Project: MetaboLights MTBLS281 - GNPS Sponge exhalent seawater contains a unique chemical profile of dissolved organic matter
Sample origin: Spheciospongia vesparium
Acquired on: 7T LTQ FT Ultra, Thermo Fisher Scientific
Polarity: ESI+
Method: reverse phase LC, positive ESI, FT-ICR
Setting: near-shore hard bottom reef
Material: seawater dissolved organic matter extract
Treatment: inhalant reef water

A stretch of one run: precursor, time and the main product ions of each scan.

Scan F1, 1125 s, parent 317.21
mass/charge | 215.1530 | 243.2254 | 253.1776 | 257.1150 | 263.2060 | 271.1629 | 273.2922 | 281.1354 | 289.0078 | 299.0851
intensity | 4 | 3 | 4 | 8 | 4 | 18 | 7 | 15 | 4 | 100

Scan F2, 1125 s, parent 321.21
mass/charge | 171.1505 | 191.0601 | 225.1400 | 239.1429 | 243.2566 | 247.2355 | 257.1104 | 259.1204 | 261.0279 | 267.2180 | 275.0874 | 277.1251 | 279.0804 | 285.2147 | 293.0999 | 303.0352 | 304.2095
intensity | 5 | 4 | 4 | 3 | 4 | 3 | 6 | 18 | 9 | 4 | 32 | 3 | 3 | 26 | 6 | 100 | 4

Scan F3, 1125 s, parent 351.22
mass/charge | 287.1001 | 289.0755 | 291.1995 | 305.1047 | 306.2910 | 307.1209 | 309.0844 | 315.1148 | 319.0351 | 323.0317 | 332.2569 | 333.1240 | 333.8885
intensity | 5 | 5 | 5 | 18 | 4 | 7 | 3 | 16 | 8 | 4 | 7 | 100 | 7

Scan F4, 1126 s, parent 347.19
mass/charge | 245.0953 | 263.1409 | 269.0920 | 273.1428 | 283.0797 | 285.1310 | 287.0659 | 293.1970 | 301.1336 | 302.2154 | 303.1221 | 311.2395 | 315.1600 | 319.1783 | 329.0391 | 330.1200
intensity | 4 | 4 | 4 | 3 | 6 | 5 | 7 | 4 | 13 | 4 | 9 | 15 | 5 | 3 | 100 | 6

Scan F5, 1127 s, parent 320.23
mass/charge | 135.1261 | 157.9694 | 184.0478 | 198.1510 | 200.1841 | 210.0900 | 224.1098 | 226.2552 | 242.1631 | 256.2460 | 266.0950 | 274.1039 | 284.1675 | 301.3566 | 302.1272 | 303.0984
intensity | 3 | 3 | 6 | 11 | 3 | 7 | 8 | 3 | 8 | 10 | 10 | 4 | 41 | 5 | 100 | 4

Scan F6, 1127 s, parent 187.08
mass/charge | 87.9538 | 91.0197 | 94.9743 | 98.9538 | 104.9081 | 114.9129 | 115.9598 | 117.0099 | 124.8290 | 126.9364 | 128.0699 | 128.9572 | 130.1115 | 131.1322 | 138.0018 | 141.0109 | 142.9658 | 144.0514 | 145.0759 | 145.8338 | 154.9304 | 159.1651 | 160.0885 | 163.8941 | 166.0134 | 169.0760 | 170.1479
intensity | 5 | 7 | 3 | 4 | 5 | 12 | 5 | 6 | 15 | 4 | 8 | 20 | 4 | 100 | 5 | 44 | 11 | 33 | 49 | 30 | 5 | 49 | 4 | 18 | 6 | 87 | 6

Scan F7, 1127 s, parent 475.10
mass/charge | 311.3415 | 329.2010 | 347.0660 | 349.2623 | 387.2702 | 393.3686 | 401.2841 | 411.2448 | 412.0555 | 413.1897 | 413.9770 | 415.0050 | 417.3050 | 420.1175 | 421.2507 | 429.0550 | 430.3162 | 431.2773 | 433.3175 | 438.0913 | 439.1821 | 440.1692 | 447.2230 | 456.1840 | 457.1183 | 458.0426
intensity | 3 | 9 | 9 | 4 | 4 | 5 | 5 | 10 | 8 | 7 | 3 | 4 | 3 | 4 | 4 | 25 | 6 | 10 | 4 | 10 | 31 | 3 | 6 | 41 | 100 | 6

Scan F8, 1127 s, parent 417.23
mass/charge | 177.1972 | 255.2643 | 257.2390 | 269.0558 | 271.1447 | 282.9581 | 289.0710 | 305.1487 | 315.1451 | 317.1991 | 333.2332 | 335.2428 | 337.2664 | 353.2548 | 355.2935 | 357.0744 | 358.9792 | 362.9822 | 371.1858 | 372.2268 | 373.3133 | 381.1303 | 385.2386 | 387.1119 | 388.9197 | 399.1046 | 400.0522 | 417.2329
intensity | 4 | 6 | 3 | 3 | 3 | 4 | 9 | 4 | 4 | 3 | 3 | 5 | 3 | 10 | 4 | 9 | 4 | 5 | 29 | 9 | 7 | 19 | 5 | 5 | 5 | 100 | 11 | 10

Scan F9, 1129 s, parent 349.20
mass/charge | 221.1824 | 253.1539 | 271.2289 | 285.0759 | 287.2651 | 289.1560 | 295.1263 | 303.1931 | 304.0087 | 305.1078 | 313.0989 | 331.1098 | 332.1583 | 349.2019
intensity | 4 | 4 | 3 | 5 | 4 | 9 | 4 | 25 | 3 | 5 | 20 | 100 | 12 | 4

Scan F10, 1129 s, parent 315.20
mass/charge | 171.1342 | 173.0774 | 185.0324 | 187.9824 | 189.2092 | 213.1296 | 225.2003 | 228.9991 | 231.1239 | 232.9366 | 241.0565 | 251.0776 | 255.0869 | 269.1284 | 273.1227 | 279.0619 | 287.1431 | 297.1019 | 298.1872
intensity | 4 | 5 | 5 | 3 | 5 | 3 | 3 | 3 | 4 | 5 | 10 | 9 | 13 | 22 | 8 | 8 | 9 | 100 | 11

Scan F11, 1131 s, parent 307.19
mass/charge | 173.0306 | 179.1010 | 243.1017 | 247.2181 | 261.0199 | 263.1617 | 265.1602 | 271.1100 | 279.0092 | 289.0824 | 290.1623
intensity | 4 | 3 | 4 | 14 | 13 | 6 | 4 | 17 | 7 | 100 | 5

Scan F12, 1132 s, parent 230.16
mass/charge | 148.0029 | 162.0085 | 171.0907 | 212.0835 | 212.9664
intensity | 3 | 3 | 100 | 16 | 4

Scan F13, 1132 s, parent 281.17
mass/charge | 195.0565 | 217.1515 | 219.0741 | 221.0261 | 222.1761 | 235.0277 | 237.0409 | 239.1575 | 245.2690 | 248.9823 | 253.0580 | 263.0991 | 264.1108 | 266.1928
intensity | 5 | 3 | 6 | 10 | 3 | 20 | 5 | 7 | 13 | 3 | 10 | 100 | 9 | 3

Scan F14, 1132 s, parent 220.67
mass/charge | 136.9586 | 145.0781 | 147.0684 | 148.0288 | 149.1139 | 149.9791 | 159.0905 | 160.0280 | 161.0073 | 162.9433 | 165.0346 | 170.0657 | 174.0415 | 175.0309 | 176.0201 | 177.0948 | 177.9335 | 179.2092 | 179.9540 | 185.1211 | 191.0502 | 192.1477 | 193.1223 | 202.0746 | 202.9981 | 204.1020 | 204.9172 | 206.1790
intensity | 6 | 6 | 11 | 5 | 7 | 5 | 6 | 9 | 14 | 10 | 5 | 5 | 7 | 22 | 10 | 16 | 24 | 29 | 9 | 6 | 7 | 17 | 12 | 92 | 100 | 19 | 9 | 8

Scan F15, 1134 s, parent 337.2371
mass/charge | 215.2211 | 221.1468 | 235.1685 | 261.1826 | 263.1134 | 273.1984 | 277.0578 | 281.0338 | 283.0641 | 291.1445 | 293.1659 | 301.0942 | 319.0836 | 320.1376
intensity | 9 | 3 | 4 | 3 | 13 | 3 | 6 | 4 | 8 | 16 | 4 | 61 | 100 | 9

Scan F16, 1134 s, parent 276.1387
mass/charge | 124.9851 | 136.9013 | 162.1149 | 167.1174 | 179.8788 | 187.2123 | 194.1249 | 201.8654 | 204.1845 | 212.1941 | 215.0015 | 216.1212 | 216.8781 | 230.1492 | 231.0666 | 232.2756 | 233.1174 | 234.2575 | 235.1595 | 240.1684 | 244.0134 | 248.0805 | 248.9150 | 255.3227 | 256.9673 | 258.0745 | 259.1707 | 260.9644
intensity | 5 | 5 | 4 | 4 | 6 | 4 | 6 | 4 | 7 | 4 | 4 | 9 | 4 | 41 | 9 | 12 | 10 | 13 | 5 | 11 | 12 | 32 | 4 | 7 | 4 | 100 | 7 | 9

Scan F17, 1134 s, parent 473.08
mass/charge | 276.9891 | 279.2453 | 291.1720 | 297.2221 | 309.1564 | 315.0863 | 327.2795 | 345.1667 | 346.3642 | 391.1732 | 393.2281 | 409.2455 | 411.1113 | 413.1509 | 426.1445 | 427.1926 | 428.3354 | 429.3310 | 436.1978 | 437.0594 | 443.2155 | 453.6581 | 454.1631 | 455.0844 | 456.0389
intensity | 11 | 7 | 5 | 6 | 10 | 10 | 10 | 3 | 4 | 4 | 3 | 8 | 3 | 4 | 5 | 16 | 3 | 7 | 6 | 25 | 5 | 3 | 23 | 100 | 8

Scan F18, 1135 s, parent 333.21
mass/charge | 246.9268 | 255.2060 | 257.1949 | 259.1130 | 269.1667 | 273.0201 | 279.1969 | 287.1942 | 289.0734 | 297.1684 | 303.3278 | 315.1246 | 316.0120
intensity | 3 | 4 | 3 | 5 | 7 | 7 | 3 | 16 | 5 | 21 | 4 | 100 | 5

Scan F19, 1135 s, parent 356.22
mass/charge | 187.0829 | 211.0682 | 215.1447 | 251.3073 | 256.1918 | 257.0749 | 274.2343 | 293.1680 | 309.3853 | 310.2145 | 311.1675 | 312.2558 | 313.3210 | 314.2152 | 315.1852 | 320.0690 | 321.0849 | 324.0237 | 326.2148 | 328.1783 | 329.2050 | 337.1992 | 338.1142 | 339.0551
intensity | 3 | 4 | 3 | 5 | 3 | 5 | 3 | 8 | 5 | 13 | 14 | 5 | 8 | 5 | 6 | 10 | 9 | 8 | 3 | 7 | 6 | 11 | 100 | 32

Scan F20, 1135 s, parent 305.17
mass/charge | 162.9857 | 203.0439 | 245.0715 | 247.0052 | 259.1507 | 260.9769 | 263.1509 | 269.2317 | 286.0776 | 287.0955
intensity | 21 | 4 | 7 | 7 | 12 | 4 | 3 | 11 | 3 | 100

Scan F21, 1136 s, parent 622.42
mass/charge | 287.1752 | 290.1569 | 370.8965 | 448.4204 | 450.2927 | 453.7651 | 478.8968 | 485.1749 | 490.1948 | 495.1543 | 495.7027 | 504.3218 | 535.0576 | 558.9633 | 562.1683 | 565.3028 | 568.6546 | 576.4257 | 577.2792 | 578.5308 | 579.1762 | 586.1765 | 587.1609 | 594.4002 | 603.5188 | 604.1498 | 605.0994 | 605.9916
intensity | 7 | 8 | 6 | 7 | 7 | 5 | 8 | 6 | 8 | 25 | 9 | 10 | 9 | 6 | 6 | 6 | 11 | 11 | 22 | 7 | 19 | 20 | 21 | 6 | 10 | 100 | 45 | 7

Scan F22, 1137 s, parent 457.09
mass/charge | 209.1356 | 234.9819 | 236.9971 | 246.9835 | 255.3104 | 265.1087 | 283.1836 | 293.0739 | 301.0879 | 311.0922 | 329.1014 | 330.1850 | 365.2260 | 367.0943 | 369.1901 | 378.1935 | 383.2007 | 393.1233 | 397.3545 | 411.0952 | 412.3508 | 413.0680 | 420.0587 | 421.1761 | 429.1333 | 438.1533 | 439.0573 | 440.0745
intensity | 4 | 4 | 4 | 3 | 4 | 4 | 10 | 5 | 10 | 40 | 54 | 5 | 5 | 3 | 5 | 5 | 4 | 8 | 3 | 34 | 6 | 11 | 6 | 20 | 4 | 30 | 100 | 6

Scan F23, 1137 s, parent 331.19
mass/charge | 239.2745 | 257.1896 | 267.0817 | 271.1496 | 285.1739 | 287.3129 | 295.1531 | 299.2808 | 303.0952 | 313.1136 | 316.0496
intensity | 4 | 4 | 6 | 8 | 18 | 5 | 10 | 4 | 12 | 100 | 3

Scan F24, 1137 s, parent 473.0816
mass/charge | 276.9952 | 279.1504 | 281.1696 | 297.0590 | 297.9860 | 309.1592 | 315.0847 | 327.1643 | 328.2828 | 345.1094 | 346.1761 | 409.1463 | 411.2124 | 419.2998 | 425.1237 | 427.1532 | 428.0193 | 429.3416 | 431.3237 | 431.9821 | 437.1591 | 438.0703 | 439.2014 | 441.2318 | 445.1466 | 455.0808 | 456.1202 | 457.0947
intensity | 18 | 8 | 7 | 8 | 7 | 8 | 11 | 7 | 6 | 7 | 7 | 6 | 7 | 4 | 5 | 13 | 7 | 6 | 6 | 5 | 25 | 9 | 5 | 5 | 7 | 100 | 46 | 13

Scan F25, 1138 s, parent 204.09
mass/charge | 125.9533 | 138.1196 | 143.9659 | 161.1042 | 161.9859 | 167.9455 | 176.0240 | 186.0203 | 204.0880
intensity | 59 | 6 | 7 | 5 | 6 | 35 | 6 | 100 | 24

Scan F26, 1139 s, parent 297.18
mass/charge | 119.0330 | 133.0348 | 157.1879 | 159.1505 | 170.0990 | 171.1412 | 173.1568 | 195.0981 | 197.0694 | 203.2528 | 209.0496 | 211.1998 | 213.0762 | 220.9203 | 223.1450 | 237.1112 | 239.1630 | 241.1279 | 249.2754 | 251.1302 | 252.3154 | 253.1896 | 255.1575 | 261.0860 | 269.2675 | 279.0960
intensity | 4 | 5 | 6 | 4 | 3 | 6 | 5 | 6 | 7 | 4 | 9 | 4 | 3 | 3 | 4 | 11 | 4 | 7 | 4 | 55 | 3 | 19 | 6 | 9 | 12 | 100

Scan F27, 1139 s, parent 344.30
mass/charge | 240.2180 | 241.2341 | 298.1511 | 299.1481 | 326.1984 | 327.1343
intensity | 41 | 100 | 3 | 4 | 24 | 7

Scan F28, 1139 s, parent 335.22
mass/charge | 187.1353 | 229.2314 | 247.1264 | 271.2056 | 273.1172 | 275.0450 | 281.2477 | 289.1205 | 291.0212 | 293.0918 | 299.1498 | 307.1879 | 317.1067 | 318.0147
intensity | 4 | 3 | 3 | 5 | 4 | 6 | 4 | 15 | 5 | 4 | 17 | 4 | 100 | 4

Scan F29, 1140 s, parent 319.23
mass/charge | 135.0442 | 181.1203 | 197.2013 | 209.2564 | 241.3027 | 255.1661 | 257.1306 | 259.1272 | 265.0813 | 273.1398 | 283.1463 | 301.1234 | 302.1152
intensity | 7 | 6 | 5 | 3 | 6 | 13 | 3 | 3 | 6 | 23 | 32 | 100 | 3

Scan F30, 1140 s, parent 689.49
mass/charge | 243.1451 | 336.8961 | 355.3096 | 369.4054 | 378.4051 | 416.2815 | 487.1821 | 516.4069 | 529.7424 | 549.3686 | 581.1430 | 606.3992 | 608.2153 | 617.2134 | 621.5671 | 627.0773 | 627.6551 | 635.1149 | 641.3598 | 643.8027 | 645.5111 | 646.2354 | 653.1410 | 654.1012 | 658.6613 | 671.1060 | 671.9343 | 672.5121
intensity | 6 | 7 | 7 | 8 | 6 | 6 | 8 | 6 | 7 | 7 | 8 | 9 | 10 | 6 | 11 | 10 | 7 | 19 | 8 | 15 | 7 | 11 | 52 | 9 | 9 | 100 | 31 | 35

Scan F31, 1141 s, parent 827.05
mass/charge | 392.7422 | 411.3240 | 495.1294 | 543.5095 | 553.2434 | 569.4541 | 579.0737 | 605.3674 | 644.4182 | 701.7343 | 725.9126 | 734.8126 | 737.1599 | 744.8555 | 754.9094 | 765.4030 | 767.2902 | 768.5695 | 769.3052 | 769.9303 | 773.1741 | 779.4041 | 782.3318 | 783.2800 | 789.1481 | 790.8018 | 808.3288 | 808.9976
intensity | 12 | 30 | 8 | 10 | 10 | 9 | 9 | 8 | 20 | 22 | 10 | 15 | 14 | 18 | 9 | 13 | 9 | 14 | 21 | 17 | 15 | 23 | 22 | 8 | 9 | 43 | 30 | 100

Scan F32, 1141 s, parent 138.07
mass/charge | 68.9456 | 94.0326 | 95.0443 | 95.9645 | 96.8863 | 107.0970 | 109.9459 | 111.0375 | 114.9461 | 117.0513 | 119.9784 | 120.9858
intensity | 10 | 6 | 7 | 100 | 73 | 6 | 36 | 14 | 7 | 11 | 24 | 24

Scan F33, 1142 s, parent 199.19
mass/charge | 80.8822 | 82.9980 | 84.0861 | 95.9101 | 97.0468 | 97.8700 | 99.9889 | 101.0518 | 110.9122 | 112.0822 | 121.0793 | 124.9251 | 127.1074 | 138.9823 | 141.0836 | 142.9700 | 153.1188 | 155.0639 | 157.0759 | 158.0660 | 163.1352 | 171.1756 | 177.0986 | 178.1272 | 181.0279 | 182.0341 | 184.1153 | 199.1911
intensity | 5 | 4 | 5 | 2 | 8 | 5 | 5 | 2 | 4 | 4 | 4 | 2 | 3 | 3 | 5 | 7 | 4 | 3 | 11 | 5 | 9 | 9 | 3 | 2 | 49 | 10 | 3 | 100

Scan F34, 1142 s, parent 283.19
mass/charge | 104.8521 | 149.0905 | 155.0029 | 177.0414 | 197.1310 | 209.0926 | 218.9638 | 223.0319 | 225.1672 | 227.1343 | 237.0253 | 239.1790 | 241.1847 | 250.9265 | 252.9513 | 255.1628 | 265.0975 | 266.0970
intensity | 3 | 3 | 3 | 3 | 3 | 8 | 3 | 12 | 6 | 5 | 8 | 6 | 8 | 8 | 3 | 16 | 100 | 6

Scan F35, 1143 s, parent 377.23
mass/charge | 248.9663 | 289.1324 | 313.1795 | 315.1750 | 317.2588 | 319.1678 | 331.0563 | 332.0879 | 333.0724 | 341.0854 | 358.2930 | 359.1301 | 360.2512
intensity | 4 | 4 | 7 | 3 | 6 | 4 | 10 | 7 | 7 | 14 | 13 | 100 | 9

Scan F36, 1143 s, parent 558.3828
mass/charge | 171.1400 | 431.2364 | 495.9788 | 496.8208 | 512.4437 | 513.2353 | 514.1679 | 522.1998 | 522.9722 | 539.5223 | 540.0919 | 541.0410
intensity | 24 | 7 | 4 | 6 | 4 | 7 | 5 | 6 | 5 | 4 | 13 | 100

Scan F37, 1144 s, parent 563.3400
mass/charge | 312.3650 | 378.9797 | 419.1231 | 419.7079 | 420.3005 | 438.4759 | 447.1830 | 463.0814 | 475.3546 | 483.0986 | 499.3398 | 500.1553 | 501.2806 | 503.1527 | 517.0489 | 518.1908 | 519.2202 | 519.9989 | 527.1315 | 527.9125 | 528.4336 | 532.2006 | 544.1887 | 545.0853 | 545.9976 | 547.3000 | 554.1603 | 555.4540
intensity | 5 | 4 | 74 | 5 | 7 | 4 | 4 | 5 | 7 | 7 | 14 | 7 | 7 | 7 | 23 | 15 | 20 | 5 | 21 | 9 | 5 | 5 | 15 | 100 | 20 | 5 | 6 | 7

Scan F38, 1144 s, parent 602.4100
mass/charge | 171.0198 | 349.0516 | 455.7295 | 475.0247 | 502.4405 | 538.4628 | 539.0358 | 557.0384 | 559.5939 | 566.2112 | 567.1429 | 584.0098 | 585.1542
intensity | 18 | 3 | 6 | 4 | 4 | 5 | 6 | 7 | 4 | 7 | 4 | 27 | 100

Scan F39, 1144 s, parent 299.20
mass/charge | 119.0888 | 121.0944 | 131.1068 | 133.1563 | 144.9971 | 147.0780 | 171.1283 | 183.1586 | 185.0770 | 187.1615 | 193.1422 | 197.0446 | 199.0574 | 211.1265 | 221.1614 | 229.2516 | 237.0575 | 239.0978 | 241.0209 | 243.1069 | 253.0282 | 255.0905 | 257.1711 | 263.1914 | 271.0656 | 281.1126 | 282.1521 | 284.2235
intensity | 4 | 4 | 5 | 4 | 65 | 12 | 14 | 5 | 5 | 5 | 5 | 8 | 5 | 9 | 6 | 5 | 4 | 11 | 5 | 7 | 31 | 8 | 9 | 9 | 10 | 100 | 4 | 5

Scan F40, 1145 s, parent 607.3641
mass/charge | 347.3922 | 437.4352 | 451.1678 | 462.2222 | 463.2032 | 464.1432 | 479.2156 | 480.1270 | 483.1728 | 519.2348 | 527.1249 | 543.3066 | 545.5185 | 560.9134 | 562.1638 | 563.3782 | 570.8974 | 571.5437 | 575.3097 | 589.1881 | 590.4168
intensity | 3 | 6 | 3 | 4 | 100 | 23 | 6 | 9 | 7 | 11 | 4 | 4 | 4 | 3 | 7 | 4 | 11 | 12 | 5 | 46 | 4

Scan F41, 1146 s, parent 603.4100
mass/charge | 170.9808 | 221.0611 | 308.8479 | 348.9141 | 361.3008 | 402.0466 | 417.2245 | 457.2286 | 475.3560 | 525.1819 | 542.2478 | 549.0675 | 553.1107 | 557.1960 | 559.1785 | 559.6866 | 565.3879 | 567.1422 | 579.1802 | 585.0710 | 586.1537
intensity | 13 | 4 | 6 | 3 | 4 | 5 | 3 | 4 | 7 | 6 | 6 | 6 | 3 | 3 | 4 | 4 | 5 | 13 | 6 | 100 | 72

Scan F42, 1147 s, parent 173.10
mass/charge | 66.9772 | 94.8732 | 129.0144 | 131.0115 | 131.9533 | 142.9772 | 144.9315 | 155.0128 | 158.0879
intensity | 7 | 65 | 7 | 16 | 19 | 26 | 100 | 20 | 4

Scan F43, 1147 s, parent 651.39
mass/charge | 360.1734 | 413.2835 | 447.3716 | 453.2633 | 461.3194 | 463.4086 | 487.1683 | 491.3524 | 497.1105 | 507.3459 | 523.2496 | 537.1710 | 563.4841 | 564.2673 | 565.4327 | 571.1399 | 580.9655 | 583.1489 | 587.4034 | 591.2565 | 607.2017 | 615.0161 | 615.9808 | 619.0305 | 623.3082 | 633.0727 | 633.6093 | 634.2449
intensity | 5 | 7 | 5 | 7 | 6 | 6 | 7 | 7 | 22 | 48 | 20 | 5 | 9 | 7 | 8 | 5 | 6 | 6 | 10 | 5 | 20 | 25 | 10 | 6 | 8 | 100 | 11 | 26

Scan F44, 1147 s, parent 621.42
mass/charge | 337.0866 | 445.0455 | 479.0691 | 492.8200 | 494.3819 | 502.0956 | 505.3452 | 530.2103 | 539.0344 | 545.3997 | 556.6668 | 558.0167 | 558.9661 | 561.1813 | 566.2910 | 571.2008 | 574.7553 | 575.6589 | 577.4155 | 578.1262 | 584.5037 | 585.1576 | 588.6389 | 600.3332 | 603.1089 | 603.8615 | 604.5709 | 612.5839
intensity | 6 | 5 | 5 | 6 | 4 | 7 | 3 | 5 | 6 | 3 | 4 | 4 | 10 | 8 | 6 | 5 | 4 | 11 | 20 | 9 | 15 | 30 | 7 | 4 | 100 | 13 | 7 | 7

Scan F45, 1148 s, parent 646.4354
mass/charge | 215.0815 | 353.1895 | 397.2555 | 464.1658 | 478.2191 | 500.8638 | 519.2222 | 541.3359 | 559.2983 | 564.3442 | 583.2854 | 585.1801 | 586.0394 | 592.9244 | 602.2216 | 609.5371 | 610.5787 | 627.5668 | 628.1811 | 629.1895
intensity | 3 | 6 | 4 | 3 | 3 | 4 | 4 | 6 | 4 | 3 | 5 | 4 | 3 | 5 | 5 | 4 | 3 | 5 | 24 | 100

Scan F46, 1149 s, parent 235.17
mass/charge | 121.0156 | 123.0282 | 135.0423 | 145.0919 | 156.9679 | 161.0829 | 163.0801 | 175.0291 | 175.9905 | 177.0956 | 179.0308 | 189.0804 | 191.2303 | 193.0916 | 199.0516 | 205.0514 | 207.0504 | 216.9951 | 218.0493
intensity | 4 | 3 | 5 | 4 | 4 | 6 | 5 | 13 | 5 | 6 | 56 | 23 | 8 | 21 | 7 | 4 | 29 | 100 | 6

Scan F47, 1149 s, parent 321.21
mass/charge | 203.1047 | 219.1517 | 233.1934 | 247.1602 | 257.0496 | 259.2015 | 261.1245 | 275.1449 | 277.2287 | 285.1958 | 293.1852 | 303.0727 | 304.1624
intensity | 3 | 3 | 7 | 5 | 6 | 3 | 11 | 21 | 8 | 15 | 5 | 100 | 5

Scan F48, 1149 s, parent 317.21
mass/charge | 161.1017 | 189.1193 | 211.2657 | 215.1440 | 219.1113 | 229.1877 | 239.0175 | 243.1495 | 245.1309 | 253.0904 | 255.1550 | 257.0956 | 259.2127 | 271.1428 | 272.9203 | 275.3214 | 281.0851 | 289.2958 | 296.9715 | 299.0842 | 300.0788
intensity | 3 | 5 | 3 | 4 | 3 | 3 | 10 | 8 | 4 | 4 | 4 | 11 | 4 | 19 | 6 | 7 | 15 | 10 | 3 | 100 | 5

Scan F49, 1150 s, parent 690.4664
mass/charge | 302.8320 | 349.1779 | 375.1851 | 528.3234 | 545.2338 | 547.5908 | 585.3630 | 586.3989 | 593.2964 | 601.2556 | 626.9662 | 628.0660 | 631.2241 | 643.9597 | 644.7809 | 654.1081 | 655.3742 | 661.4532 | 671.7203 | 672.2469 | 673.1008
intensity | 8 | 4 | 3 | 3 | 4 | 3 | 4 | 4 | 5 | 4 | 3 | 4 | 8 | 5 | 17 | 8 | 12 | 6 | 11 | 35 | 100

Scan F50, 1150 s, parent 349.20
mass/charge | 221.0679 | 252.9882 | 275.2336 | 285.1360 | 287.2381 | 289.1830 | 295.0322 | 303.1064 | 313.1799 | 331.0974 | 332.0744
intensity | 3 | 3 | 3 | 5 | 4 | 6 | 4 | 14 | 17 | 100 | 9

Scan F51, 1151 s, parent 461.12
mass/charge | 177.2250 | 282.9935 | 293.0935 | 297.1743 | 315.1655 | 316.1199 | 329.3603 | 331.1014 | 333.1759 | 333.9804 | 361.2448 | 396.3348 | 397.2848 | 398.3570 | 401.0417 | 407.1343 | 414.1190 | 415.0569 | 416.1826 | 417.1399 | 424.2211 | 425.2176 | 429.0466 | 431.2104 | 438.5208 | 442.2343 | 443.0887 | 444.2208
intensity | 4 | 4 | 34 | 9 | 12 | 6 | 4 | 5 | 14 | 5 | 4 | 5 | 10 | 7 | 13 | 7 | 4 | 30 | 9 | 12 | 7 | 30 | 5 | 4 | 4 | 39 | 100 | 7
